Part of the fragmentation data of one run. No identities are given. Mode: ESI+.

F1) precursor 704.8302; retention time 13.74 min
mz <- c(701.288, 603.414, 583.392, 563.378, 554.874, 525.348, 505.342, 467.306, 447.286, 438.789, 409.259, 389.250, 371.242, 299.062, 285.005, 186.124, 175.132, 117.089)
intensity <- c(459, 563, 544, 535, 502, 966, 899, 639, 483, 691, 810, 762, 597, 473, 492, 829, 999, 805)

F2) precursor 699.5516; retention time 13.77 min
mz <- c(699.553, 669.945, 621.420, 583.391, 563.379, 505.338, 496.317, 467.806, 467.309, 447.292, 438.282, 409.263, 389.253, 342.220, 313.196, 306.279, 175.131, 117.093)
intensity <- c(999, 158, 222, 211, 157, 270, 216, 253, 275, 319, 403, 295, 158, 152, 206, 159, 155, 221)

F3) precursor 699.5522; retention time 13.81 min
mz <- c(699.554, 505.334, 496.328, 467.811, 467.307, 447.295, 438.798, 438.285, 429.289, 409.269, 380.748, 380.243, 351.727, 331.212, 313.198, 244.162, 175.134, 117.091)
intensity <- c(999, 322, 524, 332, 605, 512, 345, 580, 316, 528, 270, 268, 252, 250, 275, 260, 332, 374)

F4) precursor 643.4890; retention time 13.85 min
mz <- c(643.489, 641.509, 641.465, 591.066, 578.358, 531.199, 429.275, 365.334, 365.265, 339.294, 337.238, 335.216, 325.273, 321.242, 317.202, 264.232, 192.039, 110.030)
intensity <- c(999, 112, 239, 91, 128, 91, 92, 106, 288, 127, 171, 113, 125, 88, 91, 94, 86, 94)

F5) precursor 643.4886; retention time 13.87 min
mz <- c(643.492, 641.473, 640.407, 634.848, 609.067, 395.303, 368.336, 365.261, 361.235, 337.240, 335.222, 324.216, 317.211, 312.119, 265.079, 177.164, 166.091, 99.079)
intensity <- c(999, 239, 121, 95, 87, 82, 86, 132, 86, 93, 125, 89, 79, 94, 79, 82, 93, 89)

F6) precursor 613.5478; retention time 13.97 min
mz <- c(613.543, 611.938, 610.825, 610.393, 601.375, 593.413, 495.005, 383.298, 340.174, 339.273, 312.271, 281.051, 280.841, 247.207, 241.172, 177.104, 172.098, 135.109)
intensity <- c(999, 103, 105, 102, 107, 125, 123, 103, 116, 130, 155, 111, 100, 100, 112, 109, 109, 109)

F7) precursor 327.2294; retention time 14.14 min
mz <- c(327.229, 325.213, 257.264, 253.904, 237.163, 233.903, 222.862, 215.886, 211.175, 192.869, 187.108, 187.086, 186.227, 162.093, 134.954, 116.969, 115.962, 111.046)
intensity <- c(999, 70, 90, 85, 63, 72, 74, 62, 65, 66, 63, 67, 139, 62, 62, 87, 72, 69)

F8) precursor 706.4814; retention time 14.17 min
mz <- c(706.483, 613.919, 545.350, 525.393, 520.339, 506.336, 495.350, 467.312, 410.153, 409.764, 409.268, 389.257, 380.245, 376.900, 342.717, 273.199, 240.148, 115.076)
intensity <- c(999, 149, 141, 137, 157, 170, 145, 196, 139, 207, 176, 182, 157, 147, 168, 168, 176, 166)

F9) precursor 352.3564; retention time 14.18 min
mz <- c(352.356, 350.182, 321.188, 309.177, 301.922, 290.286, 285.311, 284.290, 275.157, 273.186, 268.179, 229.199, 215.113, 191.107, 172.111, 165.086, 156.139, 121.063)
intensity <- c(999, 83, 86, 92, 84, 86, 84, 146, 100, 90, 103, 86, 86, 84, 93, 96, 127, 90)

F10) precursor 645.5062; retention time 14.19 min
mz <- c(645.508, 643.490, 561.226, 522.822, 398.221, 367.279, 366.276, 363.287, 363.244, 337.235, 281.244, 279.959, 236.955, 225.071, 219.762, 193.016, 133.088, 107.085)
intensity <- c(999, 187, 94, 97, 97, 151, 137, 111, 151, 233, 97, 92, 105, 96, 105, 102, 99, 96)

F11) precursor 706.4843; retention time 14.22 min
mz <- c(706.477, 679.466, 612.255, 564.376, 548.225, 519.020, 508.554, 507.326, 496.328, 494.253, 458.307, 380.240, 351.723, 186.125, 171.991, 157.106, 157.027, 149.094)
intensity <- c(999, 321, 246, 235, 254, 254, 261, 280, 235, 235, 242, 242, 239, 242, 239, 597, 306, 239)

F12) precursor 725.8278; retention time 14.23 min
mz <- c(725.831, 563.372, 554.865, 554.372, 525.839, 505.340, 497.334, 487.256, 467.314, 447.292, 439.291, 438.292, 409.271, 400.257, 389.258, 293.707, 215.142, 175.138)
intensity <- c(999, 164, 155, 215, 204, 162, 132, 139, 155, 194, 146, 136, 298, 222, 178, 152, 243, 164)

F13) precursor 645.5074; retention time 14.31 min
mz <- c(645.508, 643.749, 643.285, 607.763, 589.898, 589.444, 581.489, 517.111, 391.931, 365.269, 349.888, 337.237, 329.196, 216.015, 202.916, 177.119, 164.917, 162.091)
intensity <- c(999, 161, 105, 119, 114, 119, 103, 107, 114, 186, 110, 266, 103, 105, 119, 108, 108, 132)

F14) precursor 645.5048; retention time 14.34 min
mz <- c(645.502, 643.504, 643.033, 638.379, 579.435, 516.343, 497.826, 479.238, 464.733, 365.267, 338.314, 337.241, 235.047, 232.906, 200.097, 176.066, 175.152, 161.113)
intensity <- c(999, 148, 117, 104, 129, 106, 127, 104, 127, 212, 125, 308, 104, 108, 102, 117, 123, 115)

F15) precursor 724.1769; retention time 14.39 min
mz <- c(680.454, 679.451, 621.416, 603.418, 554.870, 554.384, 526.355, 495.823, 467.310, 447.289, 438.287, 409.769, 389.253, 351.224, 244.168, 233.167, 175.132, 117.091)
intensity <- c(417, 604, 506, 468, 442, 540, 510, 417, 523, 463, 999, 472, 438, 446, 531, 531, 782, 655)

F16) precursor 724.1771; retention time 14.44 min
mz <- c(722.477, 621.421, 563.373, 554.368, 526.347, 525.859, 505.339, 496.324, 447.288, 438.289, 430.294, 409.266, 389.248, 380.239, 244.166, 186.122, 175.131, 157.101)
intensity <- c(474, 430, 452, 411, 433, 511, 511, 511, 698, 999, 378, 580, 676, 437, 415, 426, 474, 514)

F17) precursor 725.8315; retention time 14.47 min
mz <- c(725.834, 719.503, 679.456, 621.408, 554.365, 525.352, 506.341, 496.823, 496.324, 467.313, 458.290, 447.291, 438.294, 409.766, 389.247, 380.241, 313.198, 302.216)
intensity <- c(999, 71, 54, 65, 103, 66, 62, 55, 57, 53, 81, 66, 56, 52, 127, 62, 58, 53)

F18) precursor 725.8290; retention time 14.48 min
mz <- c(725.831, 724.234, 679.557, 679.463, 621.413, 496.329, 467.301, 447.289, 438.293, 409.764, 409.263, 389.252, 380.251, 351.731, 351.224, 291.218, 233.178, 117.091)
intensity <- c(999, 50, 44, 64, 70, 62, 51, 121, 77, 49, 62, 76, 57, 42, 76, 41, 44, 55)

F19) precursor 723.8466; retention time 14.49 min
mz <- c(679.461, 612.417, 583.896, 583.427, 583.385, 563.372, 555.377, 554.376, 467.805, 466.797, 447.289, 438.290, 409.270, 389.251, 351.226, 313.196, 186.126, 117.092)
intensity <- c(539, 634, 531, 456, 912, 805, 436, 500, 733, 480, 999, 472, 511, 587, 729, 496, 820, 658)

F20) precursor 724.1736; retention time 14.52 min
mz <- c(679.461, 612.415, 554.374, 525.851, 525.352, 505.331, 496.836, 496.329, 467.813, 467.314, 448.297, 447.294, 438.784, 438.287, 409.774, 389.252, 117.091, 115.075)
intensity <- c(715, 568, 532, 591, 555, 939, 596, 550, 999, 752, 550, 917, 614, 898, 788, 779, 623, 573)

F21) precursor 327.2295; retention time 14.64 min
mz <- c(327.229, 325.213, 263.148, 261.899, 252.906, 244.880, 243.885, 240.872, 238.877, 235.891, 233.898, 228.893, 220.865, 215.887, 212.882, 192.876, 186.217, 115.962)
intensity <- c(999, 110, 71, 69, 79, 83, 186, 169, 94, 135, 90, 156, 154, 147, 79, 71, 70, 86)

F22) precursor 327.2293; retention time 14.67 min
mz <- c(327.229, 325.216, 266.333, 261.890, 255.905, 243.883, 240.882, 235.899, 233.898, 232.861, 230.893, 228.895, 222.864, 215.886, 211.019, 210.884, 128.966, 116.972)
intensity <- c(999, 178, 72, 120, 69, 189, 117, 69, 97, 108, 86, 121, 117, 156, 78, 96, 71, 106)

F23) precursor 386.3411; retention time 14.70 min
mz <- c(386.342, 384.198, 383.446, 371.324, 343.216, 303.177, 287.203, 264.161, 243.179, 231.180, 212.796, 193.071, 146.990, 140.105, 133.981, 116.057, 109.104, 103.055)
intensity <- c(999, 78, 63, 79, 119, 70, 79, 83, 71, 65, 95, 71, 67, 94, 91, 77, 77, 76)

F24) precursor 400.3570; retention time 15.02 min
mz <- c(400.359, 398.419, 398.342, 385.332, 380.331, 355.188, 343.113, 333.890, 332.686, 313.188, 261.204, 236.176, 227.130, 191.041, 190.004, 175.146, 174.981, 171.999)
intensity <- c(999, 86, 85, 96, 108, 81, 82, 109, 85, 87, 124, 81, 83, 85, 79, 79, 86, 82)

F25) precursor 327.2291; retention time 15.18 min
mz <- c(327.230, 325.211, 311.071, 261.898, 245.884, 243.886, 238.876, 234.905, 233.898, 222.871, 217.884, 215.888, 210.886, 195.874, 192.874, 188.023, 186.219, 115.962)
intensity <- c(999, 225, 145, 144, 150, 373, 149, 126, 231, 226, 231, 284, 139, 116, 152, 120, 152, 170)

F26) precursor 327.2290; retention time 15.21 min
mz <- c(327.229, 325.213, 325.177, 261.895, 256.893, 244.922, 238.878, 233.898, 230.869, 220.871, 217.886, 215.891, 210.882, 196.999, 187.217, 181.177, 117.961, 115.963)
intensity <- c(999, 154, 121, 122, 170, 105, 171, 305, 229, 161, 120, 152, 121, 100, 100, 120, 152, 126)

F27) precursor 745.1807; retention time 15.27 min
mz <- c(745.182, 737.495, 690.974, 680.797, 622.439, 555.098, 505.334, 467.308, 447.293, 438.805, 438.293, 409.775, 409.268, 371.240, 351.735, 351.234, 331.223, 313.202)
intensity <- c(999, 102, 89, 88, 97, 97, 110, 92, 93, 92, 150, 152, 89, 131, 103, 166, 107, 92)

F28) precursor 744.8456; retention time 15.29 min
mz <- c(744.848, 740.264, 737.497, 707.044, 679.451, 621.411, 554.366, 496.333, 467.822, 466.299, 447.324, 438.293, 401.253, 380.240, 371.235, 322.715, 233.178, 229.145)
intensity <- c(999, 118, 241, 105, 139, 125, 179, 208, 140, 118, 138, 174, 115, 147, 174, 108, 125, 105)

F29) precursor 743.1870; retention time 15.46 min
mz <- c(737.506, 707.970, 563.362, 497.346, 468.822, 467.808, 466.952, 447.296, 438.286, 409.769, 409.263, 380.241, 342.220, 273.176, 267.175, 215.140, 175.131, 117.087)
intensity <- c(594, 594, 672, 853, 551, 801, 612, 999, 680, 766, 620, 551, 594, 947, 646, 663, 637, 766)

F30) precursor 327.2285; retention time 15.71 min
mz <- c(327.229, 261.898, 256.886, 245.891, 245.873, 243.884, 242.875, 238.880, 235.893, 234.902, 233.899, 230.869, 220.872, 217.881, 215.887, 212.884, 210.886, 204.868)
intensity <- c(999, 115, 91, 135, 105, 186, 126, 122, 120, 111, 233, 123, 124, 191, 139, 90, 244, 120)

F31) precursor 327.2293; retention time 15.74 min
mz <- c(327.227, 325.215, 261.891, 243.888, 238.877, 235.893, 234.898, 233.901, 230.884, 220.867, 217.883, 215.890, 211.882, 210.884, 194.865, 192.873, 117.961, 115.964)
intensity <- c(999, 179, 123, 110, 158, 163, 101, 211, 105, 179, 116, 233, 122, 105, 158, 231, 122, 127)

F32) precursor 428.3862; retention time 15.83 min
mz <- c(428.388, 407.056, 385.188, 372.253, 370.342, 363.205, 349.008, 323.909, 315.186, 314.083, 299.135, 266.071, 258.196, 232.164, 190.997, 183.055, 180.976, 167.009)
intensity <- c(999, 72, 73, 60, 61, 65, 63, 102, 78, 60, 74, 73, 67, 70, 61, 59, 80, 72)

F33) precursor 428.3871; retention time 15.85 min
mz <- c(428.385, 426.365, 410.737, 401.130, 383.684, 373.174, 363.288, 255.120, 223.098, 199.002, 191.030, 185.010, 180.987, 169.058, 137.061, 134.963, 126.984, 119.981)
intensity <- c(999, 235, 93, 70, 85, 82, 79, 81, 84, 72, 108, 70, 69, 72, 87, 81, 91, 75)

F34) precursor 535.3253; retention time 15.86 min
mz <- c(535.324, 492.550, 489.796, 471.732, 449.214, 429.280, 395.094, 377.039, 370.197, 336.806, 266.963, 265.135, 262.227, 155.972, 150.132, 135.117, 135.079, 130.083)
intensity <- c(999, 129, 98, 155, 104, 96, 153, 102, 96, 170, 106, 98, 110, 116, 104, 227, 114, 131)

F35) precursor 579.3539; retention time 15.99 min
mz <- c(579.351, 577.461, 577.397, 576.423, 575.413, 533.365, 533.259, 499.940, 493.257, 472.293, 422.327, 340.207, 273.127, 272.116, 199.063, 137.133, 129.981, 117.958)
intensity <- c(999, 71, 111, 86, 69, 80, 71, 74, 109, 132, 66, 69, 69, 72, 89, 86, 63, 69)

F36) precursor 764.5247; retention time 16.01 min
mz <- c(764.527, 750.646, 737.501, 641.920, 613.594, 554.377, 553.885, 496.820, 468.314, 438.313, 398.245, 380.246, 371.238, 351.223, 351.064, 273.188, 251.838, 159.960)
intensity <- c(999, 141, 135, 141, 127, 125, 147, 131, 168, 155, 139, 157, 139, 143, 155, 145, 129, 125)

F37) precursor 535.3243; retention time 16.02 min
mz <- c(535.325, 533.375, 533.245, 532.248, 521.269, 518.260, 497.038, 406.819, 354.325, 336.799, 293.172, 230.193, 218.870, 201.017, 199.111, 123.121, 113.134, 109.098)
intensity <- c(999, 87, 78, 79, 89, 93, 79, 95, 94, 104, 83, 78, 95, 83, 87, 104, 93, 86)

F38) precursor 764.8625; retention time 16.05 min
mz <- c(764.854, 738.508, 641.936, 641.420, 612.906, 563.367, 553.858, 496.836, 468.313, 467.314, 447.291, 446.289, 438.804, 409.759, 408.264, 342.223, 273.186, 228.811)
intensity <- c(999, 487, 417, 417, 398, 531, 392, 398, 411, 373, 493, 405, 436, 740, 373, 386, 373, 373)

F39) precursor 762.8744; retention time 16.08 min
mz <- c(760.492, 719.435, 716.952, 621.414, 613.403, 611.411, 563.388, 545.372, 505.333, 467.809, 467.322, 438.789, 438.288, 437.273, 291.225, 228.811, 186.120, 175.133)
intensity <- c(529, 559, 522, 827, 522, 731, 552, 589, 604, 537, 559, 999, 805, 954, 917, 515, 537, 716)

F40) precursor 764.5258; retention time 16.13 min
mz <- c(764.525, 737.513, 729.745, 714.219, 679.458, 662.433, 622.423, 566.368, 496.328, 447.289, 439.285, 438.798, 389.250, 380.745, 380.258, 351.230, 247.822, 147.007)
intensity <- c(999, 56, 76, 53, 57, 59, 59, 53, 64, 97, 60, 61, 92, 94, 71, 108, 55, 51)

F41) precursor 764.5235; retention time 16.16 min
mz <- c(764.525, 755.888, 680.467, 679.473, 641.924, 612.428, 526.366, 496.330, 487.312, 467.306, 447.289, 409.265, 389.253, 313.200, 244.164, 226.949, 186.123, 99.087)
intensity <- c(999, 41, 41, 50, 48, 38, 41, 50, 53, 51, 48, 91, 37, 51, 57, 117, 88, 37)

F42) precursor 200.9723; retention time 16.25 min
mz <- c(177.950, 170.179, 160.085, 159.946, 156.973, 155.973, 142.957, 141.935, 138.967, 137.963, 133.957, 116.946, 115.950, 114.949, 113.938, 111.940, 96.937, 71.072)
intensity <- c(122, 95, 106, 162, 148, 207, 93, 314, 122, 389, 96, 146, 128, 248, 217, 111, 999, 103)

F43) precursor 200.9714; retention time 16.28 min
mz <- c(155.973, 141.960, 141.934, 138.966, 137.994, 137.963, 132.964, 127.992, 124.049, 114.948, 113.940, 102.946, 98.934, 97.938, 96.938, 94.975, 94.940, 90.962)
intensity <- c(344, 123, 218, 136, 132, 368, 121, 138, 130, 398, 121, 203, 206, 197, 999, 177, 119, 151)

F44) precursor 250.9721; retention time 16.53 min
mz <- c(235.842, 208.884, 200.859, 194.940, 192.955, 190.873, 185.865, 151.908, 150.934, 137.964, 133.969, 118.014, 116.978, 116.958, 115.999, 115.961, 113.960, 97.956)
intensity <- c(104, 166, 102, 97, 105, 123, 93, 111, 97, 154, 192, 102, 102, 105, 111, 999, 142, 117)

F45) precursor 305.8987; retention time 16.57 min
mz <- c(264.871, 246.859, 235.869, 226.890, 218.861, 216.869, 208.883, 198.891, 197.889, 191.878, 190.871, 189.872, 188.881, 179.881, 174.899, 173.871, 172.863, 111.871)
intensity <- c(501, 241, 329, 580, 296, 189, 999, 231, 210, 270, 375, 196, 254, 221, 216, 346, 427, 198)

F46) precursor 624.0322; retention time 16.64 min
mz <- c(624.037, 622.029, 558.015, 541.006, 540.006, 477.987, 475.992, 455.986, 415.972, 393.970, 331.956)
intensity <- c(30, 999, 56, 27, 126, 62, 36, 29, 21, 40, 27)

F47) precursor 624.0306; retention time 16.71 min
mz <- c(624.032, 622.029, 558.016, 540.004, 477.988, 475.992, 455.988, 415.972, 393.968)
intensity <- c(29, 999, 47, 125, 60, 35, 33, 21, 27)

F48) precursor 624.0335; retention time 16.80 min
mz <- c(624.034, 622.029, 558.016, 540.005, 477.988, 475.993, 455.986, 413.974, 393.969)
intensity <- c(24, 999, 43, 138, 60, 33, 32, 22, 35)

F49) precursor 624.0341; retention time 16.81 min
mz <- c(624.031, 622.029, 558.014, 541.010, 540.006, 477.986, 475.993, 455.989, 415.972, 413.976, 393.970, 331.953)
intensity <- c(26, 999, 63, 20, 158, 73, 39, 30, 20, 25, 30, 32)

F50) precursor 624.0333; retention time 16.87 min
mz <- c(622.029, 558.015, 541.008, 540.005, 477.990, 475.993, 455.987, 413.977, 393.972, 331.952)
intensity <- c(999, 52, 21, 109, 49, 29, 22, 23, 41, 23)

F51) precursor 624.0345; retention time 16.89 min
mz <- c(624.030, 622.029, 558.016, 540.005, 477.988, 475.992, 455.986, 415.971, 413.977, 393.969, 331.952)
intensity <- c(22, 999, 51, 140, 64, 49, 36, 30, 27, 39, 27)

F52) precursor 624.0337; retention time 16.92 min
mz <- c(624.031, 622.029, 558.017, 541.006, 540.006, 477.990, 475.991, 455.984, 415.974, 393.969)
intensity <- c(23, 999, 47, 21, 111, 38, 32, 34, 24, 25)

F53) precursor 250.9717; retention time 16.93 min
mz <- c(249.091, 209.981, 196.007, 186.905, 186.868, 182.998, 178.052, 167.919, 149.937, 145.102, 140.930, 124.883, 117.963, 115.959, 113.963, 100.924, 99.987, 97.993)
intensity <- c(145, 104, 103, 107, 113, 107, 113, 124, 101, 113, 104, 106, 199, 999, 223, 104, 104, 116)

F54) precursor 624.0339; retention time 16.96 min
mz <- c(624.030, 622.029, 558.016, 540.006, 477.988, 475.992, 455.988, 415.972, 413.978, 393.971, 331.952)
intensity <- c(26, 999, 42, 116, 62, 32, 27, 24, 22, 37, 23)

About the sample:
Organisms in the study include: Homo sapiens, Rattus norvegicus
Mass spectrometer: maXis
Preparation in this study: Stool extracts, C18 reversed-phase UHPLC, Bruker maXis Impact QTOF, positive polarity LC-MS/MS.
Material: stool
Method: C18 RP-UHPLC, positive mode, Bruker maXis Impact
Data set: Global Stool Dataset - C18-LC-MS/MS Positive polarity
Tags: Stool
